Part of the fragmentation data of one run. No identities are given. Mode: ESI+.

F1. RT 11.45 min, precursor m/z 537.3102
```text
- picco 537.3105: 100.00
- picco 142.0265: 10.98
- picco 264.2679: 7.65
- picco 163.1498: 3.48
- picco 366.3794: 3.25
- picco 299.3073: 3.17
- picco 142.0076: 3.09
- picco 186.0746: 3.09
- picco 535.3876: 3.02
- picco 282.2793: 2.63
```

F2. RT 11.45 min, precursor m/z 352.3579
```text
- picco 352.3558: 100.00
- picco 350.3126: 19.10
- picco 88.1159: 9.73
- picco 350.2726: 7.75
- picco 184.1718: 6.12
- picco 234.0800: 6.12
- picco 330.1560: 5.22
- picco 200.1973: 5.04
- picco 283.3402: 4.86
- picco 159.1193: 4.68
```

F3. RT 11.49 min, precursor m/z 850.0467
```text
- picco 808.0010: 100.00
- picco 850.0532: 36.13
- picco 809.0067: 15.78
- picco 675.9868: 8.69
- picco 359.9483: 7.31
- picco 225.9306: 6.88
- picco 203.1257: 6.04
- picco 563.9410: 5.83
- picco 807.9089: 5.62
- picco 437.0014: 4.98
```

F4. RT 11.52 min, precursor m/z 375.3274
```text
- picco 375.3266: 100.00
- picco 123.0435: 98.83
- picco 97.1077: 5.97
- picco 277.2191: 4.48
- picco 124.0468: 4.26
- picco 137.0609: 4.26
- picco 221.1988: 4.05
- picco 111.0417: 3.73
- picco 165.0875: 3.73
- picco 240.9510: 3.20
```

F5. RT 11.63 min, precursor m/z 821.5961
```text
- picco 821.5948: 100.00
- picco 819.5682: 7.26
- picco 184.0708: 6.07
- picco 818.6088: 5.05
- picco 819.4938: 4.14
- picco 401.2384: 3.77
- picco 157.1100: 3.40
- picco 215.1517: 3.40
- picco 764.3879: 3.40
- picco 185.0929: 3.31
```

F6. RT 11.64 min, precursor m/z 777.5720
```text
- picco 777.5696: 100.00
- picco 184.0729: 67.82
- picco 693.9996: 8.29
- picco 124.9985: 6.26
- picco 413.2653: 4.21
- picco 185.0741: 4.09
- picco 773.6051: 4.09
- picco 619.4966: 3.34
- picco 485.3904: 2.73
- picco 775.5266: 2.73
```

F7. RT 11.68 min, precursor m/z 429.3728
```text
- picco 429.3694: 100.00
- picco 427.3044: 71.48
- picco 97.0649: 26.03
- picco 427.3516: 23.96
- picco 411.3564: 23.14
- picco 427.2657: 20.67
- picco 135.0783: 16.94
- picco 156.0825: 16.94
- picco 214.9909: 15.70
- picco 215.1483: 15.70
```

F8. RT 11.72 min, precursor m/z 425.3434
```text
- picco 425.3441: 100.00
- picco 83.0863: 11.10
- picco 137.0595: 8.22
- picco 423.3626: 5.86
- picco 149.1312: 5.33
- picco 286.1929: 5.25
- picco 133.0986: 4.90
- picco 189.0898: 4.81
- picco 135.1144: 4.20
- picco 161.1321: 4.11
```

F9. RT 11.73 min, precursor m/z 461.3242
```text
- picco 461.3251: 100.00
- picco 417.3376: 10.14
- picco 159.1167: 9.55
- picco 123.0442: 9.16
- picco 458.4200: 8.97
- picco 459.3410: 8.38
- picco 161.1309: 7.99
- picco 123.1184: 7.80
- picco 95.0713: 7.41
- picco 102.0553: 7.21
```

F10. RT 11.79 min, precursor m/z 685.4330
```text
- picco 685.4353: 100.00
- picco 216.0607: 14.58
- picco 545.4523: 12.29
- picco 683.4962: 6.02
- picco 184.0698: 5.42
- picco 198.0486: 5.42
- picco 682.9164: 5.18
- picco 440.2098: 4.70
- picco 125.1357: 4.58
- picco 461.3592: 4.46
```

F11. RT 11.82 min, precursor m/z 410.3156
```text
- picco 410.3172: 100.00
- picco 151.0754: 86.77
- picco 191.1064: 36.13
- picco 152.0806: 22.16
- picco 189.0904: 16.58
- picco 203.1792: 16.58
- picco 123.0793: 16.38
- picco 135.0870: 13.04
- picco 81.0674: 9.69
- picco 121.0990: 9.12
```

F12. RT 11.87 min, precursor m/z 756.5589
```text
- picco 756.5594: 100.00
- picco 184.0740: 1.70
- picco 157.1078: 1.14
- picco 512.2997: 1.14
- picco 502.3326: 1.08
- picco 90.0971: 1.00
- picco 423.3065: 1.00
- picco 465.2683: 1.00
- picco 754.5645: 1.00
- picco 738.5613: 0.95
```

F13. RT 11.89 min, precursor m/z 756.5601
```text
- picco 756.5596: 100.00
- picco 184.0723: 4.78
- picco 747.0142: 1.58
- picco 502.3438: 1.53
- picco 754.5407: 1.50
- picco 294.1479: 1.47
- picco 162.9189: 1.34
- picco 753.5347: 1.28
- picco 475.1809: 1.09
- picco 594.5443: 1.06
```

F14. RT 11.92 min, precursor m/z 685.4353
```text
- picco 685.4362: 100.00
- picco 405.1249: 10.77
- picco 683.3292: 7.08
- picco 184.0721: 6.80
- picco 355.0928: 5.48
- picco 683.4295: 5.19
- picco 368.1876: 4.82
- picco 665.5018: 4.53
- picco 599.9224: 4.06
- picco 401.1841: 3.87
```

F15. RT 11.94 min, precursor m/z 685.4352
```text
- picco 685.4361: 100.00
- picco 405.1296: 12.89
- picco 184.0730: 8.59
- picco 683.4751: 7.67
- picco 545.4587: 5.22
- picco 664.4684: 4.38
- picco 87.0473: 4.30
- picco 177.0565: 4.21
- picco 549.3183: 3.79
- picco 207.1294: 3.62
```

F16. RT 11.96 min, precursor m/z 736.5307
```text
- picco 736.5356: 100.00
- picco 595.4817: 7.64
- picco 554.5107: 6.31
- picco 733.5256: 6.26
- picco 573.5307: 5.29
- picco 572.5338: 3.85
- picco 734.5055: 3.67
- picco 184.0729: 3.55
- picco 264.2692: 2.95
- picco 482.3046: 2.89
```

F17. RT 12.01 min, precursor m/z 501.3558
```text
- picco 501.3556: 100.00
- picco 375.2841: 20.40
- picco 357.2848: 6.33
- picco 499.4196: 6.19
- picco 165.0842: 5.77
- picco 455.3814: 5.62
- picco 499.3178: 5.34
- picco 329.7277: 5.20
- picco 188.0693: 5.06
- picco 149.0215: 4.78
```

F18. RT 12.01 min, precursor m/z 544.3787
```text
- picco 216.1385: 100.00
- picco 201.1162: 48.71
- picco 217.1400: 18.16
- picco 186.0933: 10.88
- picco 202.1216: 9.98
- picco 172.0757: 9.18
- picco 173.0835: 8.69
- picco 544.3791: 7.89
- picco 541.5333: 6.69
- picco 541.2631: 4.49
```

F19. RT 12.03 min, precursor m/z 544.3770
```text
- picco 216.1384: 100.00
- picco 201.1127: 41.50
- picco 217.1383: 17.15
- picco 218.1422: 13.89
- picco 202.1239: 11.60
- picco 186.0877: 10.95
- picco 541.5393: 9.64
- picco 200.1122: 9.48
- picco 541.8995: 8.33
- picco 142.0287: 7.51
```

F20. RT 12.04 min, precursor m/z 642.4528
```text
- picco 347.2560: 100.00
- picco 642.4538: 91.16
- picco 624.4415: 88.13
- picco 472.2863: 63.53
- picco 349.1703: 51.12
- picco 321.2408: 44.78
- picco 404.2197: 38.45
- picco 216.1386: 35.28
- picco 325.2686: 31.71
- picco 336.1607: 30.13
```

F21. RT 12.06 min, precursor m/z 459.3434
```text
- picco 459.3435: 100.00
- picco 457.3285: 29.32
- picco 456.4005: 13.35
- picco 142.1214: 9.95
- picco 294.2773: 6.02
- picco 439.3683: 5.63
- picco 121.0999: 5.50
- picco 457.2793: 5.50
- picco 457.4185: 4.58
- picco 119.0827: 4.45
```

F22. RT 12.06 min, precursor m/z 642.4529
```text
- picco 347.2536: 100.00
- picco 321.2400: 34.03
- picco 325.2719: 27.27
- picco 642.4603: 25.78
- picco 348.2590: 16.02
- picco 472.2887: 15.92
- picco 624.4382: 13.04
- picco 404.2174: 10.75
- picco 405.2293: 9.45
- picco 336.1639: 9.16
```

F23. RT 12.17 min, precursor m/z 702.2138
```text
- picco 355.0690: 100.00
- picco 299.0617: 87.30
- picco 371.1017: 80.66
- picco 225.0431: 59.62
- picco 445.1164: 58.64
- picco 223.0642: 57.81
- picco 285.0090: 47.78
- picco 359.0269: 37.04
- picco 372.0984: 26.17
- picco 357.0719: 24.93
```

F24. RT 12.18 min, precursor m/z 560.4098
```text
- picco 560.4081: 100.00
- picco 308.1245: 19.17
- picco 364.1913: 10.81
- picco 294.1117: 10.47
- picco 392.2263: 9.66
- picco 502.3311: 9.31
- picco 295.1188: 8.91
- picco 378.2079: 7.14
- picco 322.1419: 6.73
- picco 446.2681: 6.32
```

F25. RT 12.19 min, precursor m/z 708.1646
```text
- picco 708.1717: 100.00
- picco 566.5479: 58.15
- picco 357.0753: 30.99
- picco 705.4570: 28.42
- picco 356.0729: 26.51
- picco 371.1018: 25.88
- picco 374.0980: 25.55
- picco 223.0627: 24.28
- picco 706.4627: 24.28
- picco 429.0905: 22.69
```

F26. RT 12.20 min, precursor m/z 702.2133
```text
- picco 299.0617: 100.00
- picco 355.0678: 97.12
- picco 371.1061: 74.22
- picco 445.1145: 65.38
- picco 559.4714: 63.28
- picco 223.0587: 57.81
- picco 225.0421: 41.92
- picco 300.0595: 40.62
- picco 357.0670: 38.28
- picco 429.0901: 38.01
```

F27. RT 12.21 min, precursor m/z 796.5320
```text
- picco 796.5391: 100.00
- picco 252.2671: 82.47
- picco 494.2856: 43.07
- picco 286.0703: 28.86
- picco 495.2857: 20.51
- picco 793.4910: 18.55
- picco 270.2840: 15.47
- picco 350.2499: 12.49
- picco 794.5339: 10.54
- picco 253.2723: 10.42
```

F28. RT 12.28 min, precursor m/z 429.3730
```text
- picco 429.3761: 100.00
- picco 427.3880: 77.54
- picco 427.2985: 60.69
- picco 411.3581: 51.32
- picco 83.0862: 22.85
- picco 135.1198: 20.59
- picco 205.7979: 20.23
- picco 217.1893: 20.23
- picco 121.1000: 18.35
- picco 283.0957: 15.36
```

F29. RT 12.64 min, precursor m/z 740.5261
```text
- picco 599.5001: 100.00
- picco 262.2532: 26.64
- picco 600.5002: 24.63
- picco 724.5762: 17.16
- picco 737.5074: 13.48
- picco 601.5106: 9.05
- picco 337.2725: 7.79
- picco 121.0993: 7.58
- picco 737.3630: 7.58
- picco 184.0722: 6.21
```

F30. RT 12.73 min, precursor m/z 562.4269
```text
- picco 562.4239: 100.00
- picco 308.1263: 32.79
- picco 559.3920: 18.82
- picco 295.1191: 15.75
- picco 420.2560: 9.86
- picco 548.4104: 9.09
- picco 448.2867: 8.96
- picco 449.2873: 8.71
- picco 294.1074: 8.20
- picco 238.1228: 7.94
```

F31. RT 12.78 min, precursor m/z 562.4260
```text
- picco 562.4252: 100.00
- picco 308.1268: 39.18
- picco 294.1139: 19.76
- picco 295.1216: 13.16
- picco 392.2208: 12.65
- picco 378.2050: 12.01
- picco 350.1723: 6.39
- picco 434.2726: 6.05
- picco 322.1444: 5.88
- picco 504.3498: 5.75
```

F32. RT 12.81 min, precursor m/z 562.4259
```text
- picco 562.4257: 100.00
- picco 308.1273: 13.64
- picco 294.1120: 9.27
- picco 295.1169: 5.59
- picco 378.2048: 4.44
- picco 392.2222: 4.26
- picco 364.1939: 3.12
- picco 309.1333: 2.95
- picco 350.1721: 2.89
- picco 406.2374: 2.89
```

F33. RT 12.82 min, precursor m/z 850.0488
```text
- picco 807.9989: 100.00
- picco 850.0504: 22.74
- picco 809.0046: 22.13
- picco 471.9589: 5.47
- picco 693.9974: 5.32
- picco 675.9874: 4.86
- picco 655.9684: 4.78
- picco 807.9045: 4.16
- picco 846.5490: 4.16
- picco 245.9345: 4.09
```

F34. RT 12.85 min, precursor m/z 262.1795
```text
- picco 262.1819: 100.00
- picco 189.0906: 23.35
- picco 147.0854: 7.93
- picco 175.0852: 7.03
- picco 107.0455: 6.81
- picco 165.0811: 6.57
- picco 243.9344: 6.35
- picco 174.0669: 5.90
- picco 227.1487: 5.22
- picco 206.1140: 4.53
```

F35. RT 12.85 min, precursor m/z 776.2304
```text
- picco 355.0712: 100.00
- picco 371.0993: 97.56
- picco 299.0620: 90.04
- picco 225.0425: 56.93
- picco 693.9901: 55.47
- picco 445.1191: 53.03
- picco 359.0322: 51.32
- picco 223.0611: 42.63
- picco 300.0627: 40.89
- picco 429.0886: 40.04
```

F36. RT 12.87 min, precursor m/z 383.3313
```text
- picco 383.3306: 100.00
- picco 177.1291: 15.12
- picco 189.1296: 12.68
- picco 381.1942: 11.71
- picco 93.0696: 11.22
- picco 203.1486: 10.00
- picco 203.1763: 9.75
- picco 321.3118: 9.03
- picco 349.2640: 9.03
- picco 113.8901: 8.54
```

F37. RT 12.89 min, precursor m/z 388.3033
```text
- picco 106.0648: 100.00
- picco 386.2574: 11.03
- picco 118.9658: 7.35
- picco 263.1552: 7.11
- picco 181.0768: 6.86
- picco 369.7350: 6.62
- picco 179.1058: 6.37
- picco 108.0006: 6.13
- picco 107.0657: 5.88
- picco 239.1199: 5.88
```

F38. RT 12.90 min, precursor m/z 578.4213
```text
- picco 578.4203: 100.00
- picco 535.4041: 31.52
- picco 550.4227: 14.06
- picco 536.4033: 13.50
- picco 268.0956: 10.39
- picco 533.3989: 8.91
- picco 296.1282: 6.93
- picco 551.4381: 6.57
- picco 255.1251: 4.45
- picco 254.1165: 3.86
```

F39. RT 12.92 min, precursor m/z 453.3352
```text
- picco 453.3358: 100.00
- picco 187.0371: 76.95
- picco 188.0388: 6.29
- picco 205.0442: 5.12
- picco 87.0457: 3.28
- picco 189.0413: 2.78
- picco 451.4169: 2.56
- picco 451.2543: 2.39
- picco 451.3373: 2.17
- picco 244.2511: 2.11
```

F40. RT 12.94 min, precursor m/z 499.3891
```text
- picco 431.3532: 100.00
- picco 167.0698: 25.42
- picco 432.3552: 24.79
- picco 207.1018: 7.26
- picco 165.0551: 4.98
- picco 455.3379: 4.52
- picco 433.3575: 4.29
- picco 151.0759: 4.06
- picco 179.0728: 3.67
- picco 235.1329: 3.36
```

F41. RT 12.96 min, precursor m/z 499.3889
```text
- picco 431.3515: 100.00
- picco 432.3551: 25.22
- picco 167.0695: 24.04
- picco 207.1011: 8.25
- picco 455.3358: 6.91
- picco 193.0864: 6.00
- picco 151.0740: 4.56
- picco 168.0745: 3.44
- picco 203.1058: 3.41
- picco 189.0872: 3.34
```

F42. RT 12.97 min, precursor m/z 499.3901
```text
- picco 431.3517: 100.00
- picco 167.0702: 23.47
- picco 432.3567: 20.07
- picco 455.3369: 10.81
- picco 165.0545: 6.88
- picco 151.0748: 6.60
- picco 193.0859: 5.83
- picco 433.3599: 5.16
- picco 137.0578: 3.61
- picco 207.0994: 3.54
```

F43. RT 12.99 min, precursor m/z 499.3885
```text
- picco 431.3532: 100.00
- picco 432.3555: 30.00
- picco 455.3427: 14.65
- picco 167.0712: 12.74
- picco 151.0763: 9.03
- picco 165.0530: 7.60
- picco 179.0725: 7.05
- picco 497.2322: 5.78
- picco 433.3466: 5.70
- picco 189.0903: 5.62
```

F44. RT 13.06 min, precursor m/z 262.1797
```text
- picco 262.1783: 100.00
- picco 109.0658: 5.83
- picco 212.8769: 5.34
- picco 85.0995: 4.86
- picco 219.0507: 4.21
- picco 144.0881: 4.05
- picco 123.0773: 3.56
- picco 149.0605: 3.40
- picco 161.0971: 3.40
- picco 221.0457: 3.40
```

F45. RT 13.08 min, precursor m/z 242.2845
```text
- picco 242.2861: 100.00
- picco 133.0584: 13.92
- picco 103.8809: 11.00
- picco 95.0846: 10.68
- picco 143.9721: 8.74
- picco 144.0977: 8.74
- picco 90.9758: 8.42
- picco 85.0995: 8.09
- picco 111.0374: 7.45
- picco 81.0685: 6.79
```

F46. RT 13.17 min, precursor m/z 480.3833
```text
- picco 218.1542: 100.00
- picco 480.3840: 15.82
- picco 219.1576: 10.80
- picco 202.1215: 6.73
- picco 190.1204: 3.63
- picco 176.1074: 2.72
- picco 175.0970: 2.02
```

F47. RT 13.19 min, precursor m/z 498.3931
```text
- picco 498.3976: 100.00
- picco 234.1477: 84.77
- picco 216.1352: 76.56
- picco 188.1057: 61.72
- picco 235.1519: 29.30
- picco 190.0907: 21.09
- picco 495.3654: 18.36
- picco 218.1177: 16.41
- picco 440.3725: 14.84
- picco 100.0766: 14.45
```

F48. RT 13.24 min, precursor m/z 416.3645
```text
- picco 416.3645: 100.00
- picco 151.0748: 69.43
- picco 191.1055: 18.51
- picco 152.0806: 15.34
- picco 150.0652: 12.27
- picco 123.0784: 7.67
- picco 177.0885: 4.56
- picco 373.3047: 4.47
- picco 135.0791: 3.56
- picco 205.1244: 3.16
```

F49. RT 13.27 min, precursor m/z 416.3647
```text
- picco 416.3644: 100.00
- picco 151.0749: 64.50
- picco 191.1071: 21.79
- picco 152.0774: 11.44
- picco 177.0908: 10.47
- picco 150.0664: 10.41
- picco 122.0706: 7.07
- picco 135.0823: 6.04
- picco 205.1197: 4.82
- picco 161.0934: 4.05
```

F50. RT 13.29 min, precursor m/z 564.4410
```text
- picco 564.4391: 100.00
- picco 548.4073: 11.82
- picco 202.1227: 9.15
- picco 562.4445: 6.25
- picco 217.1467: 4.63
- picco 520.3731: 4.07
- picco 549.4176: 4.07
- picco 188.1084: 3.12
- picco 521.3826: 3.12
- picco 561.4908: 3.04
```

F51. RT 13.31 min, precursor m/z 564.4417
```text
- picco 564.4410: 100.00
- picco 548.4115: 15.97
- picco 544.5140: 9.97
- picco 202.1239: 9.68
- picco 520.3763: 8.95
- picco 264.2661: 8.03
- picco 188.1107: 6.02
- picco 545.5000: 5.60
- picco 561.3238: 5.60
- picco 310.3115: 4.31
```

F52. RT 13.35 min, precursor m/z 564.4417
```text
- picco 564.4402: 100.00
- picco 264.2680: 63.13
- picco 544.5056: 33.94
- picco 548.4144: 25.56
- picco 282.2785: 23.10
- picco 310.3116: 16.47
- picco 545.5108: 15.36
- picco 202.1205: 14.37
- picco 549.4140: 13.62
- picco 561.3228: 13.26
```

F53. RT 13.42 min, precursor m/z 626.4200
```text
- picco 626.4235: 100.00
- picco 598.4237: 32.35
- picco 149.0969: 13.49
- picco 599.4319: 8.77
- picco 187.1123: 7.51
- picco 189.1273: 7.18
- picco 624.4690: 6.11
- picco 623.0319: 5.05
- picco 623.4692: 4.79
- picco 176.0716: 4.72
```

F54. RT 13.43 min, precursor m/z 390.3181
```text
- picco 106.0649: 100.00
- picco 107.0660: 17.42
- picco 388.2007: 11.91
- picco 390.3214: 7.39
- picco 243.0292: 5.18
- picco 356.2545: 3.53
- picco 80.0594: 3.09
- picco 137.0581: 3.09
- picco 160.0051: 3.09
- picco 329.2405: 3.09
```

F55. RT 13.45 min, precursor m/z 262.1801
```text
- picco 262.1775: 100.00
- picco 217.2186: 9.97
- picco 161.0936: 8.89
- picco 236.1022: 7.01
- picco 164.1138: 6.20
- picco 165.0904: 6.20
- picco 196.9406: 5.93
- picco 131.0555: 5.66
- picco 243.8715: 5.66
- picco 165.1088: 4.85
```

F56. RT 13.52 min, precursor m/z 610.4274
```text
- picco 610.4261: 100.00
- picco 204.1020: 93.07
- picco 337.1656: 32.10
- picco 526.3308: 24.04
- picco 362.1726: 12.77
- picco 149.0967: 11.96
- picco 205.1047: 10.42
- picco 527.3278: 9.78
- picco 607.4545: 9.30
- picco 336.1585: 8.50
```

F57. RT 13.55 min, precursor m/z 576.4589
```text
- picco 576.4550: 100.00
- picco 207.1023: 31.03
- picco 165.0914: 27.91
- picco 574.4484: 16.71
- picco 473.3991: 14.49
- picco 249.1124: 13.87
- picco 573.5569: 10.13
- picco 176.0714: 8.00
- picco 474.3988: 7.73
- picco 431.3831: 6.49
```

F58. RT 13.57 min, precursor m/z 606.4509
```text
- picco 606.4509: 100.00
- picco 563.4316: 27.25
- picco 578.4532: 14.37
- picco 204.1039: 11.32
- picco 561.4333: 10.69
- picco 562.4291: 8.60
- picco 564.4399: 7.98
- picco 268.0963: 7.78
- picco 526.3302: 7.05
- picco 603.4036: 6.62
```

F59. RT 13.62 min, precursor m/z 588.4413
```text
- picco 588.4406: 100.00
- picco 177.0551: 28.74
- picco 308.1243: 11.52
- picco 307.1213: 6.13
- picco 502.3242: 5.95
- picco 309.1307: 5.60
- picco 574.4228: 5.23
- picco 310.3082: 4.96
- picco 334.1437: 4.35
- picco 280.1342: 4.27
```

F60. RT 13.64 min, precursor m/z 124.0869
```text
- picco 124.0861: 100.00
- picco 84.0552: 3.92
```

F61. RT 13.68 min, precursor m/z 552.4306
```text
- picco 552.4375: 100.00
- picco 460.3678: 16.21
- picco 157.1017: 15.23
- picco 142.9397: 13.96
- picco 197.1331: 13.87
- picco 119.0845: 12.79
- picco 159.1141: 11.82
- picco 145.0998: 11.62
- picco 209.1326: 11.23
- picco 123.1161: 10.74
```

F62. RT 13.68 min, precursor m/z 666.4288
```text
- picco 607.3922: 100.00
- picco 495.2646: 58.50
- picco 439.2034: 45.24
- picco 551.3291: 43.38
- picco 629.3729: 35.11
- picco 383.1391: 32.57
- picco 608.3898: 32.20
- picco 496.2699: 20.81
- picco 327.0837: 17.91
- picco 664.4871: 15.11
```

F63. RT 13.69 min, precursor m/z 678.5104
```text
- picco 537.4877: 100.00
- picco 538.4876: 43.75
- picco 678.5064: 35.57
- picco 676.4844: 9.10
- picco 539.4890: 7.55
- picco 675.4981: 7.45
- picco 268.2671: 7.03
- picco 109.1018: 6.41
- picco 675.5424: 5.90
- picco 537.3971: 5.69
```

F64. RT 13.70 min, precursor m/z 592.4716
```text
- picco 592.4747: 100.00
- picco 576.4412: 41.70
- picco 590.4537: 22.46
- picco 577.4484: 14.15
- picco 548.4085: 9.64
- picco 202.1209: 9.58
- picco 142.9369: 9.52
- picco 145.0282: 8.50
- picco 310.3111: 8.44
- picco 177.0532: 7.81
```

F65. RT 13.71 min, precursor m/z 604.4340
```text
- picco 604.4344: 100.00
- picco 561.4194: 36.16
- picco 282.1137: 22.49
- picco 576.4373: 18.71
- picco 602.4943: 15.88
- picco 562.4258: 13.83
- picco 294.1180: 13.68
- picco 601.4769: 12.42
- picco 350.1718: 10.06
- picco 177.0541: 9.44
```

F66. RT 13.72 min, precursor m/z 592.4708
```text
- picco 592.4720: 100.00
- picco 590.4747: 36.74
- picco 576.4406: 34.28
- picco 142.9385: 10.76
- picco 202.1245: 10.76
- picco 577.4457: 10.71
- picco 177.0512: 9.69
- picco 589.4414: 9.55
- picco 310.3125: 5.62
- picco 188.1091: 5.58
```

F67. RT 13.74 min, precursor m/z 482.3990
```text
- picco 218.1539: 100.00
- picco 482.3980: 18.62
- picco 219.1579: 13.89
- picco 202.1213: 5.09
- picco 190.1207: 2.91
- picco 174.0901: 2.55
- picco 426.3378: 2.53
- picco 148.0741: 2.16
- picco 220.1595: 2.16
```

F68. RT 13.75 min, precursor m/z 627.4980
```text
- picco 627.4952: 100.00
- picco 347.2560: 42.04
- picco 625.4757: 33.89
- picco 624.4662: 17.41
- picco 625.3932: 14.62
- picco 624.4522: 13.15
- picco 319.2218: 12.04
- picco 241.1886: 9.81
- picco 625.5738: 9.63
- picco 157.1021: 9.08
```

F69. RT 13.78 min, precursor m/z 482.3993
```text
- picco 218.1530: 100.00
- picco 482.3971: 22.90
- picco 219.1580: 11.49
- picco 202.1235: 8.09
- picco 176.1058: 3.92
- picco 174.0915: 3.88
- picco 188.1102: 3.72
- picco 218.1115: 3.60
- picco 148.0758: 3.23
- picco 190.1255: 3.23
```

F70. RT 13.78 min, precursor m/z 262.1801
```text
- picco 262.1828: 100.00
- picco 245.1488: 14.66
- picco 79.0443: 10.92
- picco 206.1191: 8.62
- picco 129.0663: 7.18
- picco 205.1178: 6.90
- picco 220.1601: 6.90
- picco 232.8599: 6.61
- picco 127.0410: 6.03
- picco 189.0919: 6.03
```

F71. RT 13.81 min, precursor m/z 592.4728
```text
- picco 592.4738: 100.00
- picco 576.4407: 35.13
- picco 590.4736: 20.73
- picco 577.4430: 13.38
- picco 548.4075: 11.45
- picco 142.9392: 7.82
- picco 202.1218: 5.69
- picco 578.4493: 3.95
- picco 310.3110: 3.67
- picco 511.2827: 3.63
```

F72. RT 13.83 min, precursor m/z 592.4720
```text
- picco 592.4716: 100.00
- picco 576.4402: 38.38
- picco 590.4756: 25.73
- picco 577.4432: 23.80
- picco 202.1228: 13.35
- picco 142.9387: 11.40
- picco 589.4496: 5.86
- picco 548.4143: 5.57
- picco 217.1485: 4.49
- picco 549.4166: 3.87
```

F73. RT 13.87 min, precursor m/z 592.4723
```text
- picco 592.4711: 100.00
- picco 590.4762: 78.71
- picco 576.4403: 33.74
- picco 577.4438: 16.72
- picco 142.9373: 13.44
- picco 511.2888: 8.93
- picco 548.4096: 8.89
- picco 202.1219: 6.43
- picco 590.3907: 3.85
- picco 188.1093: 3.72
```

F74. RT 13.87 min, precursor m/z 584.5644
```text
- picco 584.5632: 100.00
- picco 566.5482: 74.12
- picco 582.3634: 41.46
- picco 298.3094: 39.48
- picco 280.3036: 26.54
- picco 581.3682: 21.72
- picco 362.1884: 19.52
- picco 418.2473: 18.20
- picco 256.1765: 17.54
- picco 568.4933: 16.00
```

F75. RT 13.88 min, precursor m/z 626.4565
```text
- picco 216.1381: 100.00
- picco 217.1458: 43.43
- picco 201.1146: 42.85
- picco 626.4587: 32.15
- picco 202.1208: 14.79
- picco 409.3102: 12.44
- picco 366.2008: 9.47
- picco 172.0751: 7.79
- picco 109.1012: 5.44
- picco 191.1072: 5.23
```

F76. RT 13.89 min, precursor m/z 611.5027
```text
- picco 611.5013: 100.00
- picco 609.3375: 22.13
- picco 609.4861: 19.04
- picco 609.4211: 10.03
- picco 115.0823: 6.86
- picco 608.4289: 6.69
- picco 471.3748: 6.60
- picco 165.0883: 6.26
- picco 164.9178: 4.80
- picco 608.9055: 4.29
```

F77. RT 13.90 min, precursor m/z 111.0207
```text
- picco 97.0098: 100.00
- picco 109.0207: 71.78
- picco 106.0152: 58.84
- picco 88.0035: 28.25
```

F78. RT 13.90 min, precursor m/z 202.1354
```text
- picco 120.0580: 100.00
- picco 133.9752: 17.65
- picco 121.0623: 13.44
- picco 179.9764: 12.18
- picco 132.9663: 11.35
- picco 186.0746: 10.93
- picco 155.9751: 10.50
- picco 177.9819: 8.40
- picco 135.9927: 7.56
- picco 183.0931: 6.72
```

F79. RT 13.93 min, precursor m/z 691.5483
```text
- picco 691.5487: 100.00
- picco 355.2632: 3.54
- picco 415.2807: 3.07
- picco 633.5082: 2.92
- picco 689.5214: 2.72
- picco 689.4422: 2.29
- picco 634.5101: 2.09
- picco 549.4805: 2.02
- picco 639.5349: 1.77
- picco 688.4949: 1.67
```

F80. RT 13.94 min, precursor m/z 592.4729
```text
- picco 592.4735: 100.00
- picco 576.4435: 48.80
- picco 577.4460: 30.57
- picco 337.2768: 15.08
- picco 590.4716: 15.03
- picco 202.1235: 14.39
- picco 142.9377: 13.48
- picco 548.4107: 7.91
- picco 263.2366: 7.28
- picco 511.2849: 6.99
```

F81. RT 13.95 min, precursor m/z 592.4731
```text
- picco 592.4714: 100.00
- picco 576.4407: 40.65
- picco 590.4711: 26.83
- picco 577.4455: 16.26
- picco 337.2719: 10.38
- picco 202.1230: 10.30
- picco 548.4026: 7.25
- picco 313.2762: 7.18
- picco 142.9379: 6.11
- picco 217.1458: 5.73
```

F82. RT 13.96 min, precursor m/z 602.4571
```text
- picco 602.4575: 100.00
- picco 293.1375: 12.14
- picco 322.1408: 10.89
- picco 321.1354: 7.95
- picco 516.3467: 7.95
- picco 600.4913: 6.07
- picco 587.4349: 5.20
- picco 391.2151: 4.38
- picco 572.4178: 3.85
- picco 502.3303: 3.61
```

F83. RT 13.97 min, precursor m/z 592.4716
```text
- picco 592.4719: 100.00
- picco 576.4401: 33.01
- picco 590.4719: 19.58
- picco 577.4485: 13.81
- picco 202.1209: 10.53
- picco 188.1056: 5.16
- picco 548.4095: 4.66
- picco 217.1479: 3.85
- picco 578.4521: 3.56
- picco 142.9373: 3.06
```

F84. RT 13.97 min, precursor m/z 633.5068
```text
- picco 633.5035: 100.00
- picco 377.2607: 14.42
- picco 631.4011: 14.06
- picco 631.5005: 12.31
- picco 616.4907: 9.14
- picco 563.4648: 7.62
- picco 296.1637: 7.27
- picco 630.4786: 7.27
- picco 267.1380: 6.21
- picco 439.2878: 6.10
```

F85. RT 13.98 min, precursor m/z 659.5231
```text
- picco 659.5191: 100.00
- picco 656.5299: 19.27
- picco 377.2673: 12.28
- picco 657.5214: 11.78
- picco 655.5268: 5.89
- picco 87.0471: 3.89
- picco 378.2648: 3.24
- picco 646.4815: 3.24
- picco 147.1192: 2.70
- picco 495.2810: 2.45
```

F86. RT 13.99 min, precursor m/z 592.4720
```text
- picco 592.4727: 100.00
- picco 576.4418: 27.20
- picco 590.4728: 15.62
- picco 202.1234: 13.07
- picco 577.4432: 10.92
- picco 548.4083: 6.63
- picco 188.1072: 4.89
- picco 217.1452: 3.64
- picco 511.2888: 3.12
- picco 203.1251: 3.04
```

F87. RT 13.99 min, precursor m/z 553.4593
```text
- picco 553.4612: 100.00
- picco 142.9377: 24.98
- picco 511.2847: 20.53
- picco 551.6215: 8.22
- picco 512.2830: 7.32
- picco 537.0001: 6.66
- picco 109.1017: 6.22
- picco 298.3440: 5.99
- picco 151.1160: 5.44
- picco 550.6309: 5.33
```

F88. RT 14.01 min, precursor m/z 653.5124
```text
- picco 653.5117: 100.00
- picco 651.5053: 9.71
- picco 346.2510: 6.65
- picco 615.5391: 5.22
- picco 650.4760: 5.08
- picco 307.2580: 4.69
- picco 195.1365: 3.85
- picco 194.1290: 3.72
- picco 132.0795: 3.26
- picco 634.4855: 3.13
```

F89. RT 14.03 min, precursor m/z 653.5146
```text
- picco 653.5222: 100.00
- picco 651.4964: 11.02
- picco 650.4889: 9.53
- picco 615.5397: 9.45
- picco 375.2926: 7.59
- picco 650.4364: 5.44
- picco 346.2478: 5.06
- picco 247.1647: 4.69
- picco 227.1406: 3.80
- picco 307.2660: 3.80
```

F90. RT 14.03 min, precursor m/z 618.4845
```text
- picco 618.4829: 100.00
- picco 202.1215: 14.00
- picco 615.5227: 13.92
- picco 616.5116: 9.40
- picco 602.4589: 8.51
- picco 590.4529: 7.36
- picco 616.4407: 6.38
- picco 188.1075: 6.12
- picco 324.1572: 5.94
- picco 307.2605: 5.85
```

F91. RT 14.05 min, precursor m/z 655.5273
```text
- picco 653.5221: 100.00
- picco 655.5240: 57.18
- picco 375.2871: 18.75
- picco 652.5842: 7.06
- picco 377.3108: 5.20
- picco 346.2506: 4.74
- picco 340.3222: 4.46
- picco 634.5679: 4.46
- picco 637.5131: 4.09
- picco 652.4866: 4.09
```

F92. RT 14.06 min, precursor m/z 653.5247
```text
- picco 653.5272: 100.00
- picco 651.4860: 23.91
- picco 632.4944: 23.10
- picco 650.4793: 10.82
- picco 178.1397: 9.21
- picco 262.2501: 9.21
- picco 650.4153: 9.05
- picco 353.1977: 8.89
- picco 617.4698: 8.56
- picco 218.1526: 7.43
```

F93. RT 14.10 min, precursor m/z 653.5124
```text
- picco 653.5151: 100.00
- picco 632.4953: 10.78
- picco 375.2934: 7.56
- picco 366.1962: 7.34
- picco 650.5304: 7.34
- picco 393.2969: 6.97
- picco 651.5179: 6.90
- picco 651.4849: 6.82
- picco 347.2553: 6.60
- picco 346.2433: 6.02
```

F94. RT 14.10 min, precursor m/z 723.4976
```text
- picco 723.4902: 100.00
- picco 663.4521: 37.50
- picco 551.3283: 33.64
- picco 721.5712: 24.04
- picco 685.4438: 19.47
- picco 495.2641: 19.23
- picco 607.3973: 17.55
- picco 720.5593: 15.38
- picco 361.2723: 13.22
- picco 664.4433: 12.98
```

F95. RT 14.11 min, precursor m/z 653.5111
```text
- picco 653.5121: 100.00
- picco 615.5370: 8.27
- picco 651.5022: 7.95
- picco 650.5389: 7.62
- picco 307.2581: 7.04
- picco 289.1826: 5.00
- picco 632.4961: 5.00
- picco 263.2487: 4.26
- picco 281.2118: 4.01
- picco 579.4313: 4.01
```

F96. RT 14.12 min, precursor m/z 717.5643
```text
- picco 717.5600: 100.00
- picco 715.5421: 21.30
- picco 377.3379: 16.97
- picco 697.5522: 14.44
- picco 715.4957: 13.90
- picco 343.3106: 13.35
- picco 576.5088: 10.65
- picco 714.5225: 10.11
- picco 663.4454: 9.75
- picco 299.2562: 8.67
```

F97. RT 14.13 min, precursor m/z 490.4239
```text
- picco 473.4007: 100.00
- picco 207.1017: 83.11
- picco 165.0909: 45.87
- picco 474.4007: 29.22
- picco 488.3733: 8.38
- picco 149.1001: 7.70
- picco 490.4189: 7.70
- picco 97.0999: 7.25
- picco 166.0963: 7.25
- picco 487.2919: 7.14
```

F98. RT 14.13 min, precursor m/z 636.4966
```text
- picco 636.5015: 100.00
- picco 633.4982: 14.93
- picco 590.4585: 11.59
- picco 634.5117: 9.32
- picco 562.4575: 8.33
- picco 634.4780: 6.97
- picco 310.1429: 6.90
- picco 296.1616: 6.67
- picco 178.1205: 6.59
- picco 311.1464: 5.38
```

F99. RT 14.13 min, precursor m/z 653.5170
```text
- picco 653.5146: 100.00
- picco 375.2828: 10.74
- picco 651.5170: 10.37
- picco 347.2599: 8.76
- picco 377.3172: 7.04
- picco 650.4301: 7.04
- picco 619.5036: 6.42
- picco 275.1616: 6.17
- picco 650.4851: 5.93
- picco 280.2680: 5.55
```

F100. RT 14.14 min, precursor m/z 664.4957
```text
- picco 664.4924: 100.00
- picco 202.1238: 60.69
- picco 646.4885: 27.98
- picco 661.5384: 25.27
- picco 647.4884: 20.41
- picco 662.5242: 19.76
- picco 174.0885: 15.77
- picco 203.1299: 9.61
- picco 248.1267: 8.31
- picco 312.1570: 7.67
```

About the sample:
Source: Mus musculus
MS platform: maXis
Dataset: CalTech murine model autism study
Keywords: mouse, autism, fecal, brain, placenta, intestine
